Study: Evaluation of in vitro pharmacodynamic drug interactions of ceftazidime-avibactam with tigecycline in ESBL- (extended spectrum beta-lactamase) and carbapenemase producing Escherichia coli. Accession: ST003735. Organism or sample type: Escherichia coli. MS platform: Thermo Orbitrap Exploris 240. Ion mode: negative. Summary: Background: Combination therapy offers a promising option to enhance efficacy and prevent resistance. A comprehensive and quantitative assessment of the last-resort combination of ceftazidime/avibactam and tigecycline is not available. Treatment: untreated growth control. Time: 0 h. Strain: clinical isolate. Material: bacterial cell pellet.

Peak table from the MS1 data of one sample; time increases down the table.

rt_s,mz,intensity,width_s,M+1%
765,134.895,6.4e5,7,-
765,165.019,2.9e5,25,-
765,618.085,7.7e5,5,22
765,133.014,5.0e5,14,-
765,217.083,2.5e5,4,8
765,377.034,1.0e5,6,-
766,61.018,2.1e6,4,-
766,259.023,3.5e5,6,10
766,420.022,9.7e4,6,-
767,322.045,9.8e5,7,9
767,83.025,4.2e5,40,-
767,233.078,3.5e5,9,12
768,61.018,1.8e6,4,-
768,89.024,3.3e5,70,-
768,345.008,9.7e4,9,-
769,134.895,4.0e5,4,-
770,78.959,2.8e5,13,-
770,117.019,2.7e5,3,-
770,246.028,2.0e5,12,-
770,269.013,1.9e5,14,-
770,124.020,1.6e5,12,-
770,366.990,8.3e4,12,-
770,246.034,8.1e4,13,-
770,284.987,7.9e4,15,-
772,261.038,1.9e6,6,5
772,156.991,4.4e5,102,-
772,219.062,1.3e5,6,-
772,359.016,8.8e4,6,-
772,106.041,1.1e5,6,-
772,138.971,7.4e4,19,-
774,61.018,2.0e6,7,-
775,678.095,7.6e5,6,22
775,134.895,3.9e5,3,-
775,349.536,1.2e5,6,25
775,700.077,9.2e4,5,24
777,115.004,1.0e6,6,-
777,259.023,3.7e5,6,7
778,96.970,1.1e6,7,-
778,71.014,3.5e5,5,4
778,61.018,2.0e6,3,-
779,314.931,7.1e4,41,-
780,289.033,3.3e5,6,8
781,61.018,1.9e6,2,-
781,134.895,4.2e5,7,-
781,173.009,3.4e5,3,-
782,61.018,1.9e6,2,-
782,129.019,2.6e5,4,-
784,73.030,4.6e5,16,-
785,374.063,2.9e5,5,27
785,173.009,1.2e6,6,6
785,129.019,5.5e5,5,5
785,85.030,1.5e5,8,-
786,362.051,3.4e5,6,10
786,601.162,3.0e5,4,28
786,111.009,9.5e4,6,-
787,639.109,2.0e6,6,24
787,313.931,2.4e5,40,-
787,106.041,1.2e5,4,-
787,189.052,1.1e5,5,-
787,61.018,2.0e6,6,-
787,203.068,1.3e5,4,-
787,242.151,8.5e4,9,14
789,286.912,1.5e5,31,-
789,288.909,7.3e4,28,-
790,96.970,7.3e5,12,-
792,134.895,3.8e5,3,-
794,402.996,9.0e5,7,9
794,423.031,1.4e5,19,-
794,424.978,7.8e4,8,-
794,134.895,3.8e5,2,-
794,232.925,9.8e4,31,-
795,61.018,1.9e6,14,-
795,175.036,1.4e5,4,-
796,61.018,1.9e6,3,-
797,73.030,4.3e5,6,-
799,141.017,2.2e6,4,-
799,250.982,1.8e5,61,-
800,480.982,1.0e5,8,15
801,355.978,7.3e4,30,-
802,146.966,5.2e5,28,-
802,278.001,1.7e5,41,-
805,61.018,1.9e6,8,-
805,531.242,8.0e4,6,27
805,165.020,2.7e5,6,-
805,78.959,8.2e4,22,-
807,96.960,1.2e6,3,-
808,259.023,1.0e6,6,6
808,73.030,4.5e5,15,-
808,241.058,1.7e5,4,7
808,356.172,1.0e5,15,22
809,96.960,1.8e6,3,-
809,116.929,4.3e5,67,-
809,236.953,4.2e5,81,3
809,165.020,3.5e5,48,-
809,195.906,3.3e5,21,11
809,136.892,3.0e5,13,-
809,149.009,2.3e5,9,-
809,236.988,1.1e5,4,-
809,135.895,1.1e5,13,-
809,356.991,8.0e4,5,-
809,134.895,9.4e5,11,-
809,191.020,5.4e5,6,7
809,216.910,1.2e5,6,-
809,192.912,1.1e5,14,-
809,823.295,8.5e4,12,-
810,61.018,1.9e6,3,-
810,205.036,1.8e5,7,8
811,89.024,3.5e5,9,-
812,73.030,4.3e5,3,-
812,61.018,1.9e6,8,-
812,822.626,1.5e5,9,91
814,73.030,4.6e5,4,-
814,386.017,2.2e5,8,11
814,235.954,1.9e5,27,-
816,61.018,1.9e6,3,-
816,313.931,2.3e5,19,-
817,286.912,1.6e5,21,-
817,232.925,1.0e5,20,-
818,61.018,1.8e6,4,-
819,258.039,2.9e5,10,9
819,314.931,7.5e4,16,-
820,146.966,3.7e5,18,-
820,517.227,8.6e4,7,22
822,141.017,2.1e6,7,-
822,194.906,1.5e6,10,-
822,89.024,3.1e5,7,-
822,61.018,1.9e6,6,-
823,184.986,7.8e5,6,4
825,61.018,1.9e6,4,-
827,252.979,7.1e4,60,-
827,141.017,2.1e6,4,-
828,208.935,3.6e5,26,-
828,210.932,1.4e5,27,-
830,808.623,2.8e5,10,107
830,106.041,1.1e5,4,-
831,73.030,4.6e5,7,-
831,89.024,3.4e5,8,-
832,421.076,1.2e5,5,14
832,429.088,6.8e5,19,10
832,340.113,2.3e5,5,16
832,356.087,1.1e5,4,15
833,194.906,1.5e6,9,-
833,349.055,8.5e4,5,-
834,141.017,2.0e6,4,-
834,106.041,1.0e5,3,-
835,274.141,2.6e5,6,12
836,83.025,4.2e5,45,-
837,73.030,4.8e5,2,-
837,89.024,3.6e5,13,-
838,149.009,1.7e5,7,-
838,801.325,1.4e5,5,42
838,587.979,1.3e5,8,33
838,458.563,8.7e4,5,47
839,411.150,8.4e5,8,16
839,205.036,4.6e5,9,9
839,427.124,4.0e5,7,15
839,390.166,3.5e5,6,-
839,426.023,3.4e5,11,15
839,779.342,3.2e5,4,29
839,445.088,3.2e5,6,14
839,263.475,2.7e5,9,23
839,489.093,1.6e5,6,22
839,78.959,1.3e5,14,-
839,115.004,1.3e5,58,-
839,235.974,1.0e5,13,-
839,487.135,1.0e5,7,19
839,97.293,9.0e4,5,-
839,191.020,1.0e6,8,7
839,121.089,1.1e5,106,-
839,487.145,7.3e4,7,-
840,236.988,2.8e5,8,-
840,433.132,1.2e5,10,18
840,817.298,7.7e4,5,-
840,386.121,7.5e4,4,-
840,449.106,1.2e5,9,15
840,507.067,9.4e4,5,30
842,61.018,2.2e6,6,-
842,134.895,5.3e5,13,-
842,527.971,1.3e5,14,17
843,179.038,1.5e5,16,-
844,194.906,1.9e6,5,-
844,141.017,1.9e6,8,-
846,61.018,1.9e6,3,-
846,314.931,7.7e4,12,-
847,141.017,1.9e6,4,-
847,61.018,1.9e6,2,-
847,402.012,3.5e5,8,10
847,210.932,1.8e5,12,-
847,192.912,1.1e5,13,-
847,273.883,8.5e4,10,-
847,83.025,4.0e5,3,-
848,61.018,1.9e6,2,-
848,208.935,4.4e5,12,-
848,313.931,2.7e5,11,-
849,272.883,3.8e5,11,-
849,275.089,2.2e5,6,13
849,288.909,7.2e4,11,-
849,61.018,1.9e6,3,-
849,206.968,7.6e4,9,-
850,141.017,1.9e6,6,-
850,184.986,7.9e5,33,-
850,73.030,4.7e5,13,-
851,286.912,1.7e5,11,-
852,337.078,2.5e5,6,14
852,65.015,2.1e5,88,-
852,620.053,1.7e5,6,20
852,604.070,1.2e5,5,19
852,106.041,1.2e5,3,-
854,61.018,1.9e6,2,-
855,133.014,1.9e6,21,-
855,89.024,3.4e5,9,-
855,73.030,4.7e5,7,-
856,61.018,2.0e6,4,-
856,172.958,5.2e5,4,-
856,131.083,2.2e5,4,6
857,136.100,6.9e5,9,-
857,178.121,5.9e5,9,-
857,261.128,3.3e5,16,-
857,359.257,1.9e5,7,-
857,381.239,1.9e5,10,-
857,180.122,1.5e5,9,-
857,375.219,1.3e5,8,-
857,569.345,1.1e5,7,-
857,353.237,1.0e5,7,-
857,575.365,9.9e4,7,-
857,255.108,9.0e4,14,-
857,162.098,1.8e5,9,-
857,539.388,1.4e5,7,-
857,533.368,1.4e5,6,7
857,277.102,1.1e5,13,-
857,160.083,9.8e4,12,-
857,397.213,8.2e4,9,-
857,395.234,7.8e4,9,-
858,742.068,4.7e5,6,24
859,61.018,2.0e6,3,-
859,179.121,9.0e4,9,-
860,61.018,2.0e6,3,-
860,172.958,4.9e5,4,-
861,61.018,2.0e6,3,-
861,141.017,1.8e6,8,-
861,686.695,8.3e4,6,56
862,172.958,4.6e5,12,-
862,237.083,8.5e4,16,-
863,61.018,2.0e6,3,-
864,156.991,3.8e5,4,-
865,61.018,1.9e6,2,-
865,146.966,5.9e5,14,-
865,260.078,1.3e5,6,-
866,141.017,1.9e6,7,-
866,83.025,4.2e5,21,-
866,106.041,1.0e5,4,-
867,61.018,1.9e6,3,-
868,61.018,1.9e6,3,-
869,73.030,4.5e5,18,-
870,78.959,1.7e5,6,-
871,194.906,1.6e6,9,-
871,156.991,3.6e5,9,-
872,83.025,4.0e5,3,-
872,116.929,3.6e5,18,-
872,235.954,2.4e5,247,-
873,78.959,4.1e5,3,-
873,65.015,2.0e5,33,-
874,305.069,4.3e5,7,20
874,611.144,3.8e5,7,21
874,783.219,1.8e5,7,29
875,194.906,2.0e6,5,-
875,191.020,6.6e5,6,7
875,134.895,4.2e5,16,-
875,165.020,3.5e5,7,-
875,195.906,3.1e5,9,9
875,244.953,1.7e5,4,-
875,136.892,1.2e5,14,-
875,767.721,8.3e4,8,35
875,226.942,7.1e4,4,-
875,246.062,2.1e6,8,9
875,166.975,1.0e6,6,3
875,205.036,4.2e5,6,8
875,192.912,1.0e5,10,-
875,322.930,8.4e4,3,-
876,228.052,8.4e5,8,11
876,783.720,1.3e5,6,12
877,442.018,3.4e5,9,-
877,482.962,2.6e5,11,10
877,444.056,1.2e5,24,34
877,128.035,7.1e4,12,-
877,145.098,1.6e6,2,-
877,304.061,1.1e5,6,-
879,61.018,1.9e6,4,-
880,106.041,1.2e5,3,-
881,227.101,2.3e5,10,-
881,150.115,2.2e5,7,-
881,146.966,7.8e5,4,-
881,172.958,6.8e5,9,-
881,233.122,2.6e5,10,-
881,319.064,1.8e5,7,-
881,249.096,1.1e5,9,-
882,61.018,2.0e6,6,-
882,73.030,4.8e5,25,-
882,325.084,1.9e5,7,13
882,160.082,1.0e5,9,-
882,236.096,8.7e4,8,-
882,243.075,7.8e4,10,-
882,203.057,7.7e4,11,-
884,89.024,3.4e5,36,-
884,209.077,9.2e4,8,-
884,346.027,7.2e4,70,-
885,61.018,2.0e6,4,-
885,146.966,8.5e5,22,-
886,61.018,1.9e6,2,-
888,767.721,7.4e4,8,75
889,630.104,1.2e5,6,46
890,579.027,8.5e5,6,17
890,83.025,4.2e5,21,-
890,402.995,2.5e5,6,11
890,289.010,1.5e5,7,18
890,601.009,1.3e5,6,18
890,106.041,1.1e5,4,-
891,300.001,7.1e4,4,22
894,141.017,1.8e6,4,-
895,465.983,7.1e4,11,-
897,141.017,1.8e6,6,-
897,172.958,4.7e5,14,-
899,194.906,1.1e6,23,-
903,141.017,1.8e6,11,-
903,156.991,3.6e5,29,-
903,763.696,3.0e5,6,62
904,61.018,1.9e6,3,-
905,194.906,1.3e6,6,-
907,106.041,1.0e5,6,-
909,134.895,3.4e5,9,-
909,61.989,1.5e5,3,-
909,636.623,8.3e4,8,44
909,116.929,4.4e5,49,-
909,66.186,1.3e5,6,-
909,356.172,7.6e4,33,21
910,61.018,2.0e6,10,-
910,194.906,1.5e6,5,-
910,606.655,4.6e5,8,41
910,614.641,2.0e5,8,53
911,617.646,1.4e5,8,52
911,625.632,1.3e5,9,51
912,855.714,1.4e5,6,58
912,844.723,8.6e5,6,67
914,61.018,1.9e6,3,-
914,763.697,1.6e5,7,57
914,172.958,4.0e5,4,-
920,83.025,4.5e5,41,-
920,172.958,4.4e5,10,-
921,156.991,3.7e5,116,-
921,134.895,2.7e5,9,-
921,106.041,1.4e5,3,-
922,194.906,1.3e6,5,-
923,89.025,3.4e5,4,-
924,61.018,2.0e6,3,-
924,314.931,8.6e4,87,-
926,73.030,4.9e5,16,-
926,860.220,3.0e5,6,64
926,439.587,1.0e5,11,34
926,172.958,4.1e5,6,-
927,194.906,1.5e6,4,-
927,438.585,1.2e6,9,33
927,134.895,3.1e5,6,-
927,236.871,8.1e4,14,-
927,61.018,2.0e6,7,-
927,238.870,1.7e5,12,-
927,237.871,1.5e5,12,-
927,160.893,1.1e5,13,-
927,156.895,1.0e5,11,-
927,242.873,9.9e4,11,-
927,159.894,9.7e4,7,-
928,240.871,2.2e5,12,-
929,234.872,1.3e5,12,-
929,239.872,9.4e4,11,-
929,162.894,1.6e5,14,-
930,89.025,3.4e5,11,-
930,165.020,3.1e5,4,-
931,748.199,1.3e5,7,52
933,134.895,2.8e5,14,-
934,61.018,1.9e6,4,-
934,73.030,4.4e5,8,-
935,61.018,1.9e6,3,-
935,83.025,4.0e5,3,-
935,355.978,9.7e4,69,-
936,172.958,4.7e5,7,-
936,481.978,1.2e5,11,-
938,829.226,1.3e5,6,61
941,172.958,5.1e5,9,-
941,73.030,4.7e5,10,-
942,194.906,1.3e6,4,-
942,328.959,7.1e4,48,-
946,89.024,3.6e5,9,-
946,524.627,2.5e5,6,39
946,432.559,1.5e5,17,-
946,293.013,9.7e4,6,20
946,840.698,8.4e4,6,62
946,61.018,1.9e6,12,-
946,194.906,1.5e6,4,-
946,614.148,1.1e5,5,71
947,165.020,3.6e5,3,-
948,89.024,3.6e5,2,-
